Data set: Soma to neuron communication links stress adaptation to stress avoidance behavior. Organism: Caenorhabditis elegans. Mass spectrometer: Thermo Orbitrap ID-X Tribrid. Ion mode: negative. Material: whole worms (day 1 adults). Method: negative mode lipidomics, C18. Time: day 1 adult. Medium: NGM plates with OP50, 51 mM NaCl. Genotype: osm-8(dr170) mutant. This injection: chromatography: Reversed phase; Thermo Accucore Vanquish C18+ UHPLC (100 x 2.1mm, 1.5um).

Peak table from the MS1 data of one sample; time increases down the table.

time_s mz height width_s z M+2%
530 383.3162 4.8e4 50 - -
530 340.2934 4.4e4 46 - -
530 367.2486 4.3e4 75 - -
530 300.1168 4.3e4 20 - -
530 499.2907 4.0e4 88 - -
530 469.3528 3.2e4 21 - -
531 745.5019 1.0e5 9 - -
531 836.5435 6.7e4 9 - -
531 416.2367 5.5e4 79 - -
531 445.2803 4.8e4 55 - -
531 513.3065 4.8e4 27 - -
531 288.1168 4.7e4 41 - -
531 826.5160 4.6e4 9 - -
531 515.3221 4.5e4 140 - -
531 323.1497 4.4e4 113 - -
531 446.2472 4.3e4 15 - -
531 471.2960 4.3e4 20 - -
531 405.2490 4.3e4 17 - -
531 499.3271 4.1e4 15 - -
531 593.3175 3.9e4 35 - -
531 513.2700 3.6e4 35 - -
531 545.3327 3.5e4 20 - -
531 327.1081 3.5e4 81 - -
531 533.3327 3.5e4 21 - -
533 479.3737 9.4e4 24 1 -
533 473.3842 8.8e4 6 - -
533 716.5228 8.2e4 6 - -
533 469.3894 7.2e4 8 - -
533 531.3170 6.8e4 15 - -
533 397.2226 6.8e4 12 - -
533 433.1711 4.9e4 47 - -
533 587.3069 4.8e4 123 - -
533 459.2959 4.5e4 43 - -
533 353.3057 4.5e4 163 - -
533 573.3275 4.5e4 14 - -
533 273.9785 4.4e4 35 - -
533 565.2861 4.1e4 41 - -
533 457.3167 4.1e4 14 - -
533 397.2590 4.0e4 30 - -
533 409.3318 4.0e4 14 - -
